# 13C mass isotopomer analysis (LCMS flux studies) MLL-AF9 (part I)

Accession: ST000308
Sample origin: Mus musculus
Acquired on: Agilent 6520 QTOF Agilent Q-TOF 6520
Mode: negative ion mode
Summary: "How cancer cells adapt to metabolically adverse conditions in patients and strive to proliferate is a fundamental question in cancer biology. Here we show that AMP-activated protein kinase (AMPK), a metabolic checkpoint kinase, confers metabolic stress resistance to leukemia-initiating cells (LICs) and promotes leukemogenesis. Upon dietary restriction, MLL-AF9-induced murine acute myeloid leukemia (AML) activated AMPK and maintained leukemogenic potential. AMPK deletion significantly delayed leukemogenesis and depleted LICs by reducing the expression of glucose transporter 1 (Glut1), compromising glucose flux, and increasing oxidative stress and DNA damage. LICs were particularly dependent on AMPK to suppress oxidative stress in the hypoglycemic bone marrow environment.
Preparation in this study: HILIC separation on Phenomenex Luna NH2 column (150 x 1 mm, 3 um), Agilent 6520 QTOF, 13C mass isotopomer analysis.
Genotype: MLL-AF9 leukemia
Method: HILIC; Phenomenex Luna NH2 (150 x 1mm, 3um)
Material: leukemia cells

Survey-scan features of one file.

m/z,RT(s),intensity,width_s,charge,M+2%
248.972,159,3.9e4,45,-,-
865.503,160,6.7e4,8,1,20
309.173,160,1.3e4,6,1,-
353.205,160,1.2e4,7,1,-
784.518,160,7.1e3,30,1,-
684.437,160,6.3e3,16,-,-
810.539,161,1.2e4,21,1,46
279.162,161,9.5e3,8,-,-
465.303,162,3.8e4,8,1,10
710.453,162,6.6e3,17,1,50
417.209,163,2.2e4,8,1,11
429.079,163,1.8e4,7,1,9
339.199,164,2.9e5,8,1,7
265.147,164,1.1e5,7,1,6
841.503,164,1.4e4,10,1,-
583.269,165,6.4e3,9,1,-
524.277,166,1.0e4,9,1,-
325.184,167,4.4e5,8,1,7
791.487,167,5.9e4,10,1,-
500.277,168,4.6e4,8,1,15
183.011,168,2.8e4,12,1,6
569.252,168,1.2e4,9,1,12
817.502,169,6.0e4,11,1,-
843.517,169,1.8e4,12,1,-
311.168,170,5.2e5,8,1,6
243.061,170,2.0e4,30,-,-
729.471,170,1.2e4,11,-,-
460.282,170,1.1e4,9,1,-
462.297,171,1.0e5,10,1,-
279.038,171,5.2e4,31,1,-
476.277,171,2.3e4,11,1,-
555.236,171,2.2e4,8,1,11
478.292,172,9.2e4,10,1,-
767.486,172,1.2e4,11,-,-
494.241,172,9.4e3,10,1,44
436.282,173,4.0e5,10,1,-
873.573,173,7.9e3,8,1,-
297.152,174,1.6e5,8,1,6
281.035,174,1.7e4,32,1,-
541.223,174,8.7e3,8,1,-
889.569,174,6.6e3,8,1,-
717.470,175,3.6e4,10,1,-
917.600,175,1.9e4,10,1,23
196.036,175,7.8e3,12,-,-
480.309,176,5.5e5,11,1,5
452.277,176,1.9e5,10,1,4
464.313,176,1.4e5,12,1,-
961.626,176,1.3e4,9,1,20
933.594,176,1.0e4,8,1,18
945.632,176,6.8e3,9,1,30
743.486,177,4.5e4,11,1,-
538.268,177,1.6e4,13,1,35
438.296,179,6.3e4,12,1,5
769.503,179,3.9e4,15,1,-
793.502,181,5.8e4,17,1,-
209.084,181,1.4e4,10,-,-
466.326,182,2.3e4,11,1,-
736.472,182,1.1e4,35,-,-
819.518,183,1.9e5,13,1,16
355.285,183,9.5e3,12,1,21
329.264,185,9.5e3,13,-,-
327.234,186,9.7e3,13,-,-
465.161,188,7.1e3,65,-,-
795.516,190,3.2e4,25,1,-
309.278,190,1.2e4,12,1,-
207.138,190,8.2e3,12,1,-
325.279,190,7.4e3,10,1,-
307.263,191,1.7e4,12,1,-
399.308,191,1.0e4,14,1,-
303.232,192,3.6e4,12,1,-
299.258,192,9.7e3,13,1,-
305.246,192,7.8e3,13,1,-
363.325,193,1.7e4,13,1,-
281.248,194,1.7e5,13,1,-
319.239,194,6.3e3,14,1,36
283.264,195,9.1e5,14,1,2
373.294,195,4.1e4,16,1,5
745.502,196,1.5e5,19,1,11
719.485,196,4.2e4,19,1,-
311.294,196,1.1e4,16,1,-
379.251,196,8.0e3,14,-,-
495.348,196,6.6e3,10,1,14
279.232,197,4.4e4,14,1,-
269.247,197,1.5e4,14,1,-
255.232,199,6.4e5,14,1,2
253.216,200,3.8e4,14,1,-
750.490,200,8.0e3,28,1,-
473.383,200,7.1e3,39,-,-
771.517,202,1.1e5,20,1,-
797.533,202,2.9e4,25,-,-
241.216,204,1.6e4,15,1,-
365.341,205,2.4e4,19,1,7
798.536,205,1.5e4,25,-,-
278.054,205,7.7e3,33,-,-
256.058,206,9.2e3,43,-,-
511.302,207,2.6e4,17,1,7
449.338,207,2.4e4,36,1,36
401.320,207,7.0e3,27,1,-
227.200,209,3.7e4,16,1,-
509.287,209,3.1e4,17,1,-
353.048,210,7.0e3,15,1,-
507.272,213,9.9e3,19,-,-
759.531,213,7.3e3,26,1,-
483.272,214,4.1e4,19,1,6
822.559,214,1.3e4,55,-,-
339.325,214,7.7e3,21,1,-
712.469,216,2.5e4,24,-,-
481.258,217,7.2e3,19,-,-
736.513,218,1.1e4,26,1,-
714.475,219,1.1e4,29,1,-
243.159,219,1.0e4,21,1,-
823.561,219,9.8e3,33,1,-
713.473,220,1.0e4,24,-,-
215.032,221,2.7e4,46,-,-
199.169,222,6.3e3,21,-,-
217.030,223,1.0e4,43,-,-
738.486,224,4.8e4,27,1,43
762.527,224,1.6e4,24,1,-
693.471,228,1.1e4,19,1,13
130.086,231,1.5e5,36,1,1
788.537,231,1.4e4,28,1,-
721.500,232,1.2e4,30,-,-
764.502,233,4.2e4,27,1,41
747.517,234,5.1e4,36,1,-
814.527,236,7.3e3,31,1,-
773.533,239,9.6e4,39,1,14
171.138,242,8.5e3,30,1,-
367.356,253,7.5e3,35,1,-
157.122,254,3.1e4,29,1,-
285.097,258,1.1e4,58,1,13
271.100,258,8.8e3,50,-,-
405.154,259,6.0e4,54,-,-
525.142,259,1.1e4,46,-,-
600.233,259,8.9e3,57,-,-
407.155,259,8.4e3,52,1,-
192.048,266,1.1e5,31,-,-
333.090,266,9.1e4,31,-,-
465.161,266,3.3e4,51,-,-
406.156,266,2.0e4,53,-,-
479.172,266,6.5e3,55,-,-
194.049,266,6.4e3,22,-,-
599.230,267,1.7e4,55,-,-
369.067,267,7.0e3,30,-,-
335.090,267,6.4e3,31,-,-
193.050,269,1.4e4,33,-,-
289.100,270,2.5e4,32,-,-
466.161,270,1.1e4,44,-,-
143.106,270,6.5e3,36,-,-
334.093,271,1.7e4,33,-,-
491.339,277,1.4e4,43,1,-
164.070,281,3.5e4,25,1,-
116.071,286,1.2e4,42,-,-
203.082,297,1.0e4,22,1,-
148.043,300,7.2e3,31,-,-
597.303,301,1.6e4,39,-,-
857.518,303,5.4e4,35,1,-
883.534,304,4.2e4,37,1,-
599.318,306,5.6e4,35,1,7
571.287,307,1.5e4,46,1,-
125.017,308,1.1e4,32,1,8
619.287,308,8.5e3,36,-,-
807.502,309,4.1e4,40,-,-
749.525,309,1.7e4,62,-,-
808.506,312,2.0e4,39,1,9
228.080,313,6.8e3,33,1,-
747.518,314,1.4e5,48,1,-
215.032,314,1.2e4,59,-,-
182.011,314,6.9e3,44,-,-
797.524,314,6.8e3,51,-,-
833.518,315,5.3e4,45,1,-
721.501,315,1.7e4,49,1,14
179.055,316,6.8e3,62,1,-
840.540,317,7.0e3,46,-,-
477.370,318,6.8e3,51,-,-
761.577,319,2.6e4,47,1,-
859.531,320,2.0e4,65,1,-
687.546,320,9.7e3,48,1,-
737.536,321,1.0e5,48,1,-
734.534,323,9.8e4,64,1,45
135.030,324,6.8e4,30,1,1
739.540,324,4.4e4,52,-,-
546.464,332,7.8e3,42,1,-
763.588,332,7.5e3,57,-,-
114.055,334,3.1e4,42,-,-
843.558,338,6.8e3,144,-,-
869.554,339,8.6e3,55,1,-
741.523,341,1.4e4,67,-,-
764.550,341,1.0e4,64,-,-
742.519,342,1.2e4,96,-,-
740.517,345,3.2e4,67,-,-
208.064,349,6.9e3,20,1,-
715.434,350,1.0e4,40,-,-
769.517,363,1.5e4,64,-,-
766.516,364,9.1e4,61,1,-
790.559,365,3.2e4,67,-,-
840.570,366,6.7e3,58,-,-
716.521,368,7.9e3,41,1,-
768.515,370,3.9e4,62,-,-
791.563,371,1.5e4,66,-,-
135.031,383,7.4e3,49,-,-
285.098,386,6.4e3,97,-,-
267.072,387,7.0e4,49,1,-
130.050,387,2.3e4,55,-,-
192.065,387,9.6e3,31,-,-
303.049,392,1.0e4,49,1,-
794.531,403,4.0e4,59,-,-
816.570,405,4.1e4,74,-,-
465.169,405,8.3e3,76,-,-
795.532,406,1.6e4,63,1,6
792.532,407,9.1e4,59,-,-
793.534,411,4.4e4,62,-,-
817.573,413,1.9e4,76,-,-
818.553,416,2.4e4,60,-,-
820.548,416,9.5e3,90,1,-
190.053,417,8.2e3,17,-,-
842.584,420,9.9e3,84,-,-
292.071,421,2.0e4,45,1,35
819.550,421,1.2e4,94,-,-
180.065,424,1.8e4,43,1,-
166.016,425,1.0e4,20,-,-
242.079,427,2.3e4,50,-,-
316.115,427,8.6e3,50,1,-
175.042,429,7.5e3,451,-,-
882.571,433,1.0e4,38,1,-
881.568,436,2.0e4,38,-,-
381.109,438,2.6e4,33,1,-
907.585,441,7.4e3,35,-,-
271.003,443,2.3e4,26,-,-
249.020,443,2.2e4,22,1,11
499.050,443,1.4e4,16,1,-
124.007,445,6.1e5,27,1,5
909.552,450,9.8e3,64,-,-
885.550,457,9.4e4,148,-,-
596.524,462,9.3e3,71,1,-
886.553,463,5.0e4,148,-,-
802.568,472,1.3e4,116,-,-
752.537,474,1.9e4,62,1,-
803.562,475,7.1e3,60,-,-
573.484,476,1.7e5,68,-,-
574.479,478,1.7e5,70,-,-
572.481,479,4.5e5,69,-,-
754.533,481,9.2e3,61,1,-
861.550,485,6.2e4,175,1,16
575.481,486,5.7e4,69,-,-
676.457,486,8.8e3,74,-,-
320.124,488,7.6e3,36,-,-
828.573,489,6.8e3,80,-,-
996.013,491,1.2e4,5,1,-
805.984,491,7.3e3,3,-,-
118.050,492,1.8e4,36,-,-
775.549,494,2.8e4,133,-,-
634.520,495,8.3e3,38,-,-
300.038,498,6.9e4,30,1,7
776.557,498,1.6e4,142,-,-
782.504,498,9.2e3,51,-,-
933.553,499,1.7e4,55,-,-
216.067,499,1.6e4,26,-,-
959.568,499,1.4e4,43,1,18
983.569,500,2.2e4,49,1,23
934.556,502,8.4e3,55,-,-
298.988,506,1.5e4,28,-,-
221.011,507,3.3e4,36,1,-
780.548,508,9.0e3,142,-,-
732.482,514,1.0e4,66,1,-
186.044,516,1.9e4,36,-,-
186.111,516,8.4e3,47,-,-
187.041,520,8.1e4,35,-,-
145.061,529,5.8e5,40,1,1
127.050,529,4.8e4,39,-,-
203.019,529,1.1e4,40,-,-
759.501,529,8.4e3,81,-,-
784.512,529,7.0e3,86,-,-
758.497,537,1.8e4,78,-,-
524.298,538,6.9e4,17,1,6
836.537,538,4.2e4,159,-,-
835.534,542,8.7e4,160,-,-
837.540,542,1.3e4,160,-,-
887.558,543,2.2e4,146,1,-
809.518,544,2.0e4,159,-,-
778.553,544,1.8e4,141,-,-
810.521,548,9.9e3,159,-,-
779.555,549,8.8e3,135,-,-
804.565,553,8.4e3,176,-,-
647.464,559,7.1e3,92,-,-
496.267,560,7.7e3,18,1,-
128.035,572,2.0e5,59,-,-
131.045,574,1.2e5,28,1,-
114.020,574,1.5e4,29,1,-
738.508,574,1.3e4,167,-,-
113.035,575,2.3e4,27,-,-
129.038,575,1.3e4,59,-,-
218.101,575,8.8e3,61,-,-
838.397,576,1.6e4,74,-,-
839.400,583,7.4e3,74,-,-
834.529,590,1.2e4,87,-,-
746.513,593,8.9e3,148,-,-
367.242,593,6.8e3,224,-,-
154.061,596,2.5e4,44,1,-
764.527,606,7.5e3,148,-,-
217.082,607,3.5e4,64,1,-
192.032,607,2.3e4,58,-,-
576.494,607,1.8e4,106,-,-
203.066,607,1.2e4,61,1,-
214.047,610,7.7e4,21,1,-
350.108,610,1.1e4,64,1,-
247.040,611,1.3e4,303,1,-
173.057,612,6.8e3,38,-,-
187.071,613,1.3e4,61,-,-
249.031,615,7.0e3,235,-,-
714.507,619,7.3e3,108,1,-
173.056,620,6.7e3,23,-,-
135.029,627,1.3e4,79,1,-
232.923,639,1.2e4,40,-,-
208.933,639,8.1e3,55,-,-
268.800,660,1.4e4,46,-,-
59.014,661,1.1e4,62,-,-
141.016,665,4.3e4,57,-,-
116.972,666,6.7e3,43,-,-
245.042,668,1.0e4,18,-,-
270.797,669,9.4e3,46,-,-
266.802,670,8.9e3,45,-,-
92.928,670,8.1e3,48,-,-
151.025,693,9.0e4,25,-,-
152.028,696,6.9e3,24,1,-
805.984,699,7.5e3,5,-,-
805.986,707,1.5e4,4,1,-
996.014,707,1.4e4,4,1,-
245.042,712,6.7e4,7,1,-
179.055,718,6.6e3,8,-,-
195.050,720,7.3e4,9,1,2
299.023,720,9.2e3,9,1,-
286.911,724,7.6e3,40,-,-
330.918,725,8.4e3,146,-,-
232.924,726,2.4e4,83,-,-
258.920,726,2.3e4,151,-,-
308.097,729,6.9e4,8,1,3
299.023,734,7.0e3,10,-,-
195.050,735,4.5e4,9,1,2
326.062,736,9.4e3,10,-,-
290.087,737,2.3e4,8,1,4
173.103,749,4.2e4,44,-,-
794.547,749,9.7e3,165,-,-
131.082,752,8.7e3,43,-,-
267.071,755,1.1e4,7,1,-
111.020,757,9.9e3,9,1,12
287.052,758,2.1e4,9,-,-
283.068,759,4.3e4,9,1,-
193.035,760,2.4e4,8,1,-
151.027,760,6.8e3,11,-,-
208.933,763,1.1e4,88,-,-
312.907,766,7.9e3,100,-,-
172.957,767,1.1e4,82,-,-
333.058,771,1.1e4,6,-,-
167.020,774,2.8e5,9,1,1
124.014,774,1.7e4,9,-,-
996.011,775,1.5e4,4,1,-
805.984,775,1.4e4,4,1,-
119.035,775,6.4e3,5,-,-
144.869,778,6.8e3,82,-,-
205.952,784,1.2e4,9,-,-
132.029,785,4.3e5,8,1,1
287.048,785,4.5e4,6,1,3
115.003,785,2.7e4,9,1,2
114.019,785,1.2e4,9,-,-
189.987,785,1.1e4,9,1,38
88.040,785,1.0e4,9,-,-
303.018,785,8.5e3,5,-,-
71.014,786,7.2e3,9,-,-
618.233,787,7.2e3,110,-,-
301.064,789,2.6e4,6,1,-
317.033,789,8.4e3,6,-,-
996.009,792,1.1e4,4,1,-
337.061,792,8.7e3,8,1,-
805.983,792,8.5e3,4,1,-
146.045,793,1.0e6,10,1,1
128.035,793,1.5e5,10,1,1
315.080,793,4.7e4,8,1,-
331.046,793,3.2e4,8,1,6
168.027,793,1.5e4,11,1,-
102.055,793,1.0e4,10,1,-
204.003,794,2.3e4,11,1,44
353.028,794,1.2e4,9,1,-
219.969,795,1.3e4,12,1,43
616.234,797,1.8e4,111,-,-
634.245,797,1.2e4,115,-,-
217.002,801,1.4e4,192,-,-
574.495,801,6.4e3,43,1,46
144.868,802,6.3e3,73,-,-
519.109,803,8.7e3,72,1,-
146.865,803,6.5e3,73,-,-
540.052,807,1.3e4,9,1,5
523.075,810,2.9e4,8,1,33
473.082,810,6.5e3,8,1,-
442.133,812,7.1e3,74,-,-
208.933,825,1.2e4,55,-,-
312.907,825,7.9e3,55,1,-
257.924,828,6.4e3,69,-,-
232.923,830,1.5e4,52,-,-
154.946,835,7.0e3,55,-,-
172.957,836,1.2e4,59,-,-
